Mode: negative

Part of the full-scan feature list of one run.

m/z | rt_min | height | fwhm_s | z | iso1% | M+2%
449.722 | 17.92 | 2.6e1 | 5 | - | - | -
527.687 | 17.93 | 3.7e1 | 6 | - | - | -
550.653 | 17.93 | 3.6e1 | 3 | - | - | -
650.631 | 17.93 | 3.6e1 | 4 | - | - | -
112.986 | 17.93 | 3.2e1 | 3 | - | - | -
414.755 | 17.93 | 2.7e1 | 4 | - | - | -
605.671 | 17.93 | 2.6e1 | 5 | - | - | -
648.632 | 17.93 | 2.3e1 | 8 | - | - | -
757.549 | 17.93 | 2.1e1 | 4 | - | - | -
138.871 | 17.94 | 2.8e1 | 6 | - | - | -
792.528 | 17.94 | 2.0e1 | 5 | - | - | -
136.874 | 17.94 | 4.4e1 | 4 | - | - | -
566.692 | 17.94 | 3.5e1 | 4 | - | - | -
103.921 | 17.94 | 3.2e1 | 9 | - | - | -
486.692 | 17.94 | 2.2e1 | 10 | - | - | -
101.937 | 17.94 | 1.4e1 | 6 | - | - | -
884.505 | 17.94 | 1.1e1 | 5 | - | - | -
134.874 | 17.95 | 3.5e1 | 4 | - | - | -
138.907 | 17.95 | 3.4e1 | 7 | - | - | -
677.626 | 17.95 | 2.9e1 | 4 | - | - | -
117.934 | 17.95 | 2.7e1 | 4 | - | - | -
524.689 | 17.95 | 1.7e1 | 3 | - | - | -
699.629 | 17.96 | 3.8e1 | 6 | - | - | -
364.796 | 17.96 | 3.7e1 | 11 | - | - | -
790.533 | 17.96 | 2.5e1 | 6 | - | - | -
182.892 | 17.97 | 3.8e1 | 5 | - | - | -
607.670 | 17.97 | 2.3e1 | 6 | - | - | -
640.628 | 17.97 | 2.1e1 | 5 | - | - | -
346.786 | 17.97 | 1.9e1 | 9 | - | - | -
726.594 | 17.98 | 3.2e1 | 6 | - | - | -
625.633 | 17.98 | 2.5e1 | 7 | - | - | -
378.778 | 17.98 | 2.1e1 | 6 | - | - | -
772.553 | 17.98 | 1.5e1 | 5 | - | - | -
864.468 | 17.98 | 1.2e1 | 3 | - | - | -
424.783 | 17.99 | 4.5e1 | 7 | - | - | -
656.681 | 17.99 | 3.7e1 | 3 | - | - | -
554.711 | 17.99 | 3.1e1 | 3 | - | - | -
513.675 | 17.99 | 2.5e1 | 2 | - | - | -
632.641 | 17.99 | 1.8e1 | 4 | - | - | -
761.594 | 17.99 | 3.3e1 | 6 | - | - | -
535.721 | 17.99 | 3.1e1 | 3 | - | - | -
527.704 | 17.99 | 2.7e1 | 10 | - | - | -
689.618 | 17.99 | 2.6e1 | 6 | - | - | -
375.796 | 17.99 | 2.6e1 | 5 | - | - | -
582.715 | 17.99 | 2.5e1 | 4 | - | - | -
728.623 | 17.99 | 1.8e1 | 4 | - | - | -
623.652 | 17.99 | 1.4e1 | 4 | - | - | -
216.864 | 17.99 | 1.4e1 | 4 | - | - | -
264.867 | 18.00 | 2.5e1 | 5 | - | - | -
130.888 | 18.00 | 2.4e1 | 8 | - | - | -
134.869 | 18.00 | 2.3e1 | 4 | - | - | -
862.540 | 18.00 | 2.0e1 | 4 | - | - | -
509.710 | 18.00 | 1.3e1 | 5 | - | - | -
642.642 | 18.01 | 3.6e1 | 14 | - | - | -
673.629 | 18.01 | 3.6e1 | 4 | - | - | -
115.924 | 18.01 | 1.7e1 | 5 | - | - | -
482.694 | 18.01 | 1.5e1 | 5 | - | - | -
163.840 | 18.02 | 1.9e1 | 5 | - | - | -
512.741 | 18.02 | 1.7e1 | 3 | - | - | -
418.796 | 18.02 | 1.4e1 | 3 | - | - | -
786.549 | 18.02 | 1.2e1 | 6 | - | - | -
435.723 | 18.03 | 3.4e1 | 3 | - | - | -
807.539 | 18.03 | 1.1e1 | 4 | - | - | -
496.707 | 18.04 | 3.6e1 | 8 | - | - | -
703.636 | 18.04 | 2.4e1 | 9 | - | - | -
504.720 | 18.04 | 1.9e1 | 4 | - | - | -
482.787 | 18.04 | 1.6e1 | 5 | - | - | -
408.785 | 18.05 | 3.9e1 | 8 | - | - | -
554.721 | 18.05 | 2.9e1 | 7 | - | - | -
354.764 | 18.05 | 1.4e1 | 2 | - | - | -
733.628 | 18.05 | 1.2e1 | 4 | - | - | -
347.795 | 18.05 | 2.3e1 | 3 | - | - | -
646.628 | 18.05 | 2.2e1 | 4 | - | - | -
615.719 | 18.06 | 3.8e1 | 6 | - | - | -
802.563 | 18.06 | 1.8e1 | 5 | - | - | -
278.854 | 18.06 | 1.5e1 | 7 | - | - | -
254.835 | 18.06 | 1.1e1 | 5 | - | - | -
677.594 | 18.06 | 1.1e1 | 5 | - | - | -
697.586 | 18.07 | 1.7e1 | 4 | - | - | -
701.626 | 18.07 | 1.3e1 | 6 | - | - | -
775.598 | 18.07 | 1.1e1 | 6 | - | - | -
496.720 | 18.09 | 2.8e1 | 5 | - | - | -
568.729 | 18.09 | 2.5e1 | 5 | - | - | -
264.862 | 18.09 | 1.6e1 | 6 | - | - | -
617.700 | 18.09 | 1.1e1 | 4 | - | - | -
114.952 | 18.09 | 1.1e1 | 5 | - | - | -
688.619 | 18.09 | 7.1e0 | 4 | - | - | -
146.886 | 18.10 | 1.1e1 | 4 | - | - | -
336.861 | 18.10 | 3.7e1 | 3 | - | - | -
599.709 | 18.10 | 1.6e1 | 4 | - | - | -
100.927 | 18.10 | 1.2e1 | 5 | - | - | -
395.772 | 18.10 | 8.5e0 | 5 | - | - | -
627.654 | 18.10 | 8.1e0 | 3 | - | - | -
537.721 | 18.11 | 3.3e1 | 5 | - | - | -
716.651 | 18.11 | 2.1e1 | 3 | - | - | -
788.587 | 18.11 | 1.7e1 | 5 | - | - | -
130.892 | 18.11 | 1.1e1 | 5 | - | - | -
134.991 | 18.11 | 9.1e0 | 4 | - | - | -
905.496 | 18.12 | 7.1e0 | 4 | - | - | -
379.780 | 18.13 | 2.6e1 | 5 | - | - | -
152.894 | 18.13 | 2.4e1 | 4 | - | - | -
421.788 | 18.13 | 1.9e1 | 3 | - | - | -
497.719 | 18.13 | 1.3e1 | 5 | - | - | -
105.934 | 18.13 | 1.0e1 | 5 | - | - | -
375.786 | 18.14 | 1.4e1 | 4 | - | - | -
732.581 | 18.14 | 1.3e1 | 3 | - | - | -
115.919 | 18.14 | 1.1e1 | 8 | - | - | -
714.657 | 18.14 | 1.1e1 | 3 | - | - | -
621.646 | 18.16 | 1.4e1 | 3 | - | - | -
297.824 | 18.16 | 1.3e1 | 3 | - | - | -
150.919 | 18.16 | 1.2e1 | 4 | - | - | -
291.801 | 18.16 | 8.9e0 | 5 | - | - | -
398.749 | 18.16 | 6.1e0 | 4 | - | - | -
570.704 | 18.16 | 4.5e1 | 7 | 1 | 34 | -
420.781 | 18.16 | 2.6e1 | 6 | - | - | -
379.788 | 18.16 | 1.8e1 | 4 | - | - | -
717.584 | 18.16 | 5.1e0 | 4 | - | - | -
137.900 | 18.16 | 5.1e0 | 4 | - | - | -
174.879 | 18.17 | 3.6e1 | 17 | - | - | -
469.785 | 18.17 | 2.6e1 | 4 | - | - | -
116.927 | 18.17 | 1.9e1 | 15 | - | - | -
350.835 | 18.17 | 9.1e0 | 3 | - | - | -
488.731 | 18.18 | 8.1e0 | 6 | - | - | -
234.915 | 18.18 | 6.1e0 | 5 | - | - | -
290.785 | 18.19 | 1.0e1 | 4 | - | - | -
303.796 | 18.19 | 5.1e0 | 2 | - | - | -
103.955 | 18.19 | 4.1e0 | 5 | - | - | -
671.637 | 18.20 | 2.1e1 | 6 | - | - | -
599.702 | 18.20 | 8.1e0 | 6 | - | - | -
164.892 | 18.21 | 9.1e0 | 4 | - | - | -
326.828 | 18.21 | 8.1e0 | 5 | - | - | -
630.659 | 18.21 | 4.1e0 | 4 | - | - | -
615.702 | 18.21 | 2.3e1 | 4 | - | - | -
654.637 | 18.21 | 1.2e1 | 7 | - | - | -
152.895 | 18.22 | 3.0e1 | 7 | - | - | -
146.887 | 18.22 | 8.3e0 | 5 | - | - | -
105.937 | 18.22 | 8.1e0 | 7 | - | - | -
162.978 | 18.22 | 8.0e0 | 5 | - | - | -
206.913 | 18.22 | 7.1e0 | 5 | - | - | -
468.766 | 18.22 | 6.1e0 | 3 | - | - | -
152.899 | 18.23 | 2.9e1 | 13 | - | - | -
178.977 | 18.23 | 1.2e1 | 3 | - | - | -
144.949 | 18.23 | 1.0e1 | 6 | - | - | -
150.909 | 18.23 | 9.1e0 | 5 | - | - | -
172.878 | 18.23 | 9.1e0 | 5 | - | - | -
134.985 | 18.23 | 8.5e0 | 5 | - | - | -
132.866 | 18.24 | 6.6e0 | 6 | - | - | -
640.674 | 18.24 | 6.1e0 | 3 | - | - | -
336.855 | 18.25 | 2.4e1 | 4 | - | - | -
134.990 | 18.26 | 1.3e1 | 5 | - | - | -
536.707 | 18.26 | 5.1e0 | 5 | - | - | -
172.874 | 18.27 | 1.0e1 | 6 | - | - | -
160.896 | 18.27 | 8.1e0 | 4 | - | - | -
118.948 | 18.27 | 5.7e0 | 4 | - | - | -
715.585 | 18.27 | 3.0e0 | 3 | - | - | -
264.861 | 18.27 | 8.1e0 | 7 | - | - | -
664.608 | 18.27 | 3.0e0 | 5 | - | - | -
156.892 | 18.28 | 9.1e0 | 8 | - | - | -
128.935 | 18.28 | 5.1e0 | 5 | - | - | -
235.869 | 18.28 | 4.1e0 | 6 | - | - | -
105.933 | 18.29 | 1.0e1 | 5 | - | - | -
521.734 | 18.29 | 6.1e0 | 3 | - | - | -
367.775 | 18.29 | 3.0e0 | 4 | - | - | -
145.930 | 18.30 | 2.6e1 | 7 | - | - | -
435.722 | 18.31 | 7.1e0 | 5 | - | - | -
180.902 | 18.32 | 9.1e0 | 5 | - | - | -
347.799 | 18.32 | 7.6e0 | 5 | - | - | -
364.797 | 18.32 | 1.9e1 | 5 | - | - | -
100.931 | 18.32 | 9.1e0 | 4 | - | - | -
712.563 | 18.32 | 3.0e0 | 5 | - | - | -
132.872 | 18.33 | 6.1e0 | 6 | - | - | -
136.911 | 18.34 | 7.4e0 | 6 | - | - | -
134.872 | 18.35 | 6.4e0 | 4 | - | - | -
348.796 | 18.35 | 4.8e0 | 4 | - | - | -
453.785 | 18.36 | 2.1e1 | 4 | - | - | -
162.898 | 18.36 | 1.2e1 | 5 | - | - | -
100.935 | 18.36 | 6.8e0 | 10 | - | - | -
206.972 | 18.37 | 1.5e1 | 6 | - | - | -
290.797 | 18.37 | 7.1e0 | 4 | - | - | -
527.717 | 18.37 | 5.1e0 | 3 | - | - | -
671.625 | 18.38 | 8.1e0 | 3 | - | - | -
164.893 | 18.38 | 7.8e0 | 6 | - | - | -
599.704 | 18.39 | 9.1e0 | 4 | - | - | -
150.915 | 18.39 | 8.1e0 | 4 | - | - | -
147.898 | 18.39 | 3.0e0 | 4 | - | - | -
219.813 | 18.40 | 3.0e0 | 4 | - | - | -
117.932 | 18.41 | 7.0e0 | 12 | - | - | -
773.507 | 18.41 | 3.0e0 | 5 | - | - | -
188.946 | 18.41 | 3.0e0 | 5 | - | - | -
134.985 | 18.42 | 1.2e1 | 4 | - | - | -
311.831 | 18.42 | 4.1e0 | 3 | - | - | -
260.807 | 18.42 | 3.0e0 | 3 | - | - | -
262.862 | 18.43 | 2.7e1 | 8 | - | - | -
143.898 | 18.43 | 4.1e0 | 5 | - | - | -
132.870 | 18.43 | 4.1e0 | 8 | - | - | -
378.778 | 18.43 | 3.0e0 | 5 | - | - | -
546.655 | 18.43 | 2.0e0 | 5 | - | - | -
453.775 | 18.43 | 2.2e1 | 5 | - | - | -
158.894 | 18.43 | 1.1e1 | 3 | - | - | -
375.786 | 18.43 | 6.1e0 | 7 | - | - | -
755.596 | 18.43 | 5.1e0 | 4 | - | - | -
226.855 | 18.43 | 3.0e0 | 5 | - | - | -
130.885 | 18.44 | 8.1e0 | 3 | - | - | -
716.653 | 18.44 | 7.1e0 | 4 | - | - | -
158.927 | 18.44 | 4.1e0 | 3 | - | - | -
498.750 | 18.44 | 4.1e0 | 6 | - | - | -
829.541 | 18.44 | 2.0e0 | 4 | - | - | -
570.705 | 18.45 | 1.8e1 | 5 | - | - | -
174.875 | 18.45 | 1.5e1 | 5 | 1 | 20 | -
159.894 | 18.45 | 1.4e1 | 7 | - | - | -
673.616 | 18.45 | 5.1e0 | 7 | - | - | -
475.747 | 18.45 | 3.0e0 | 3 | - | - | -
352.850 | 18.46 | 2.0e1 | 10 | - | - | -
582.703 | 18.47 | 4.7e0 | 5 | - | - | -
136.862 | 18.47 | 3.0e0 | 4 | - | - | -
420.792 | 18.48 | 1.2e1 | 4 | - | - | -
536.711 | 18.48 | 5.1e0 | 5 | - | - | -
162.980 | 18.49 | 1.4e1 | 6 | - | - | -
162.888 | 18.49 | 1.0e1 | 3 | - | - | -
160.889 | 18.49 | 8.1e0 | 3 | - | - | -
100.931 | 18.49 | 6.1e0 | 5 | - | - | -
248.848 | 18.49 | 5.9e0 | 3 | - | - | -
171.874 | 18.49 | 4.1e0 | 3 | - | - | -
662.658 | 18.49 | 4.1e0 | 4 | - | - | -
103.920 | 18.49 | 1.5e1 | 5 | - | - | -
105.939 | 18.49 | 1.1e1 | 7 | - | - | -
156.889 | 18.49 | 6.1e0 | 5 | - | - | -
147.941 | 18.49 | 6.1e0 | 5 | - | - | -
686.616 | 18.49 | 3.0e0 | 4 | - | - | -
679.609 | 18.49 | 3.0e0 | 4 | - | - | -
217.865 | 18.50 | 3.0e1 | 8 | - | - | -
401.803 | 18.50 | 7.1e0 | 3 | - | - | -
114.951 | 18.50 | 6.1e0 | 7 | - | - | -
505.742 | 18.50 | 3.0e0 | 7 | - | - | -
168.943 | 18.50 | 2.0e0 | 4 | - | - | -
650.666 | 18.51 | 5.1e0 | 8 | - | - | -
474.719 | 18.51 | 2.0e0 | 8 | - | - | -
134.988 | 18.52 | 1.0e1 | 6 | - | - | -
264.860 | 18.52 | 6.1e0 | 5 | - | - | -
336.872 | 18.52 | 6.1e0 | 4 | - | - | -
130.891 | 18.52 | 6.0e0 | 5 | - | - | -
136.903 | 18.52 | 5.1e0 | 5 | - | - | -
180.901 | 18.53 | 1.1e1 | 10 | - | - | -
270.861 | 18.54 | 8.1e0 | 5 | - | - | -
118.938 | 18.54 | 5.1e0 | 5 | - | - | -
182.900 | 18.54 | 4.1e0 | 6 | - | - | -
406.795 | 18.54 | 3.0e0 | 4 | - | - | -
207.830 | 18.54 | 3.0e0 | 4 | - | - | -
663.647 | 18.54 | 2.0e0 | 4 | - | - | -
218.868 | 18.54 | 2.0e1 | 10 | - | - | -
156.893 | 18.54 | 1.2e1 | 3 | - | - | -
671.651 | 18.54 | 3.0e0 | 5 | - | - | -
606.705 | 18.54 | 3.0e0 | 5 | - | - | -
668.608 | 18.54 | 3.0e0 | 4 | - | - | -
142.945 | 18.54 | 2.0e0 | 3 | - | - | -
198.884 | 18.54 | 2.0e0 | 5 | - | - | -
103.917 | 18.55 | 1.1e1 | 3 | - | - | -
186.882 | 18.56 | 6.1e0 | 3 | - | - | -
566.686 | 18.56 | 5.1e0 | 5 | - | - | -
145.933 | 18.57 | 2.0e1 | 9 | - | - | -
161.891 | 18.57 | 1.1e1 | 5 | - | - | -
128.928 | 18.57 | 6.1e0 | 5 | - | - | -
100.957 | 18.57 | 6.1e0 | 2 | - | - | -
278.846 | 18.57 | 4.1e0 | 5 | - | - | -
150.912 | 18.58 | 1.3e1 | 6 | - | - | -
144.904 | 18.58 | 3.2e0 | 3 | - | - | -
319.796 | 18.58 | 3.0e0 | 3 | - | - | -
422.760 | 18.59 | 4.1e0 | 6 | - | - | -
147.946 | 18.59 | 3.0e0 | 5 | - | - | -
491.702 | 18.59 | 3.0e0 | 6 | - | - | -
434.747 | 18.59 | 2.0e0 | 4 | - | - | -
379.772 | 18.60 | 8.1e0 | 6 | - | - | -
100.952 | 18.60 | 4.1e0 | 4 | - | - | -
480.714 | 18.60 | 4.1e0 | 4 | - | - | -
106.994 | 18.60 | 3.0e0 | 4 | - | - | -
118.994 | 18.60 | 1.0e1 | 7 | - | - | -
175.871 | 18.60 | 3.0e0 | 3 | - | - | -
103.922 | 18.61 | 1.7e1 | 5 | - | - | -
178.979 | 18.61 | 1.4e1 | 3 | - | - | -
322.838 | 18.61 | 5.1e0 | 6 | - | - | -
147.883 | 18.61 | 4.1e0 | 3 | - | - | -
157.927 | 18.61 | 3.0e0 | 4 | - | - | -
262.856 | 18.62 | 1.9e1 | 8 | - | - | -
162.890 | 18.62 | 1.8e1 | 6 | - | - | -
380.799 | 18.62 | 4.1e0 | 4 | - | - | -
307.854 | 18.63 | 1.9e1 | 5 | - | - | -
158.885 | 18.63 | 5.1e0 | 6 | - | - | -
115.921 | 18.63 | 5.1e0 | 4 | - | - | -
414.779 | 18.63 | 3.0e0 | 4 | - | - | -
488.729 | 18.64 | 4.1e0 | 7 | - | - | -
570.703 | 18.65 | 9.1e0 | 5 | - | - | -
153.904 | 18.65 | 3.0e0 | 4 | - | - | -
234.912 | 18.65 | 4.8e0 | 3 | - | - | -
103.950 | 18.65 | 3.0e0 | 3 | - | - | -
344.863 | 18.66 | 6.1e0 | 6 | - | - | -
164.899 | 18.67 | 7.1e0 | 5 | - | - | -
158.885 | 18.67 | 5.1e0 | 6 | - | - | -
533.734 | 18.67 | 4.1e0 | 3 | - | - | -
134.867 | 18.68 | 6.4e0 | 4 | - | - | -
171.874 | 18.68 | 6.1e0 | 3 | - | - | -
132.868 | 18.68 | 6.1e0 | 5 | - | - | -
485.772 | 18.68 | 3.0e0 | 5 | - | - | -
206.912 | 18.68 | 3.0e0 | 3 | - | - | -
152.895 | 18.69 | 1.4e1 | 5 | - | - | -
427.775 | 18.69 | 3.0e0 | 3 | - | - | -
672.647 | 18.69 | 2.0e0 | 6 | - | - | -
174.879 | 18.70 | 2.0e1 | 3 | - | - | -
144.944 | 18.71 | 5.1e0 | 8 | - | - | -
151.920 | 18.71 | 3.0e0 | 6 | - | - | -
217.864 | 18.71 | 2.1e1 | 6 | - | - | -
264.868 | 18.71 | 5.6e0 | 4 | - | - | -
136.906 | 18.71 | 3.0e0 | 4 | - | - | -
566.710 | 18.71 | 3.0e0 | 5 | - | - | -
369.727 | 18.71 | 3.0e0 | 3 | - | - | -
101.936 | 18.72 | 7.1e0 | 5 | - | - | -
307.786 | 18.72 | 4.1e0 | 2 | - | - | -
180.896 | 18.72 | 3.0e0 | 5 | - | - | -
112.988 | 18.73 | 3.1e0 | 5 | - | - | -
278.855 | 18.74 | 4.1e0 | 3 | - | - | -
453.772 | 18.75 | 6.1e0 | 5 | - | - | -
126.885 | 18.75 | 2.0e0 | 4 | - | - | -
334.785 | 18.76 | 9.1e0 | 3 | - | - | -
156.894 | 18.76 | 8.0e0 | 4 | - | - | -
117.930 | 18.76 | 3.0e0 | 3 | - | - | -
159.891 | 18.77 | 1.0e1 | 7 | - | - | -
118.992 | 18.77 | 8.1e0 | 3 | - | - | -
101.943 | 18.77 | 6.1e0 | 4 | - | - | -
146.937 | 18.78 | 2.5e1 | 9 | - | - | -
130.889 | 18.78 | 6.1e0 | 2 | - | - | -
459.764 | 18.79 | 3.0e0 | 5 | - | - | -
352.858 | 18.80 | 1.4e1 | 6 | - | - | -
307.854 | 18.81 | 1.9e1 | 5 | - | - | -
154.890 | 18.81 | 3.0e0 | 5 | - | - | -
467.784 | 18.81 | 3.0e0 | 5 | - | - | -
263.865 | 18.82 | 2.4e1 | 6 | - | - | -
152.896 | 18.82 | 1.3e1 | 6 | - | - | -
144.896 | 18.82 | 4.1e0 | 2 | - | - | -
190.927 | 18.83 | 3.0e1 | 5 | - | - | -
453.782 | 18.83 | 9.1e0 | 3 | - | - | -
129.883 | 18.83 | 6.1e0 | 10 | - | - | -
229.794 | 18.83 | 3.0e0 | 6 | - | - | -
217.857 | 18.84 | 2.0e1 | 7 | - | - | -
103.920 | 18.84 | 1.7e1 | 12 | - | - | -
183.018 | 18.84 | 1.2e1 | 6 | - | - | -
178.978 | 18.84 | 1.1e1 | 6 | - | - | -
229.027 | 18.84 | 4.1e0 | 4 | - | - | -
207.924 | 18.84 | 3.0e0 | 5 | - | - | -
162.984 | 18.85 | 1.4e1 | 5 | - | - | -
138.907 | 18.85 | 3.0e0 | 4 | - | - | -
163.932 | 18.86 | 3.0e0 | 3 | - | - | -
136.916 | 18.86 | 3.0e0 | 3 | - | - | -
118.937 | 18.86 | 2.0e0 | 3 | - | - | -
151.931 | 18.87 | 4.1e0 | 4 | - | - | -
132.866 | 18.88 | 3.0e0 | 3 | - | - | -
134.988 | 18.89 | 1.3e1 | 7 | - | - | -
146.941 | 18.90 | 2.5e1 | 4 | - | - | -
217.860 | 18.90 | 1.7e1 | 8 | - | - | -
461.789 | 18.90 | 4.1e0 | 4 | - | - | -
457.810 | 18.90 | 3.0e0 | 3 | - | - | -
186.862 | 18.90 | 3.0e0 | 5 | - | - | -
175.885 | 18.90 | 3.0e0 | 5 | - | - | -
542.735 | 18.92 | 3.0e0 | 8 | - | - | -
206.973 | 18.93 | 2.1e1 | 11 | - | - | -
195.906 | 18.93 | 3.0e0 | 6 | - | - | -
164.893 | 18.93 | 8.1e0 | 4 | - | - | -
180.898 | 18.93 | 7.1e0 | 5 | - | - | -
132.861 | 18.93 | 3.0e0 | 6 | - | - | -
157.933 | 18.94 | 3.0e0 | 7 | - | - | -
142.898 | 18.95 | 4.1e0 | 2 | - | - | -
103.921 | 18.96 | 1.2e1 | 8 | - | - | -
144.898 | 18.96 | 6.1e0 | 4 | - | - | -
183.014 | 18.97 | 1.2e1 | 4 | - | - | -
352.852 | 18.97 | 1.2e1 | 6 | - | - | -
379.786 | 18.97 | 5.3e0 | 5 | - | - | -
611.716 | 18.97 | 5.1e0 | 4 | - | - | -
118.994 | 18.98 | 1.1e1 | 16 | - | - | -
178.848 | 18.98 | 4.1e0 | 4 | - | - | -
101.950 | 18.98 | 4.1e0 | 3 | - | - | -
136.876 | 18.98 | 3.0e0 | 6 | - | - | -
112.983 | 18.98 | 2.0e0 | 8 | - | - | -
294.834 | 18.99 | 5.1e0 | 4 | - | - | -
173.869 | 19.00 | 2.4e1 | 11 | - | - | -
178.978 | 19.00 | 1.1e1 | 3 | - | - | -
508.689 | 19.00 | 2.0e0 | 3 | - | - | -
146.934 | 19.01 | 2.2e1 | 8 | - | - | -
218.870 | 19.01 | 1.1e1 | 4 | - | - | -
161.891 | 19.01 | 1.0e1 | 5 | - | - | -
179.865 | 19.01 | 2.0e0 | 5 | - | - | -
146.938 | 19.02 | 2.5e1 | 5 | - | - | -
173.873 | 19.02 | 1.8e1 | 6 | - | - | -
183.021 | 19.02 | 1.5e1 | 4 | - | - | -
134.862 | 19.02 | 4.1e0 | 5 | - | - | -
144.906 | 19.03 | 3.0e0 | 4 | - | - | -
134.867 | 19.03 | 6.1e0 | 4 | - | - | -
115.912 | 19.03 | 2.0e0 | 4 | - | - | -
174.877 | 19.04 | 1.2e1 | 5 | - | - | -
156.897 | 19.05 | 9.1e0 | 8 | - | - | -
129.886 | 19.06 | 5.1e0 | 4 | - | - | -
115.923 | 19.06 | 5.1e0 | 4 | - | - | -
117.931 | 19.06 | 4.1e0 | 5 | - | - | -
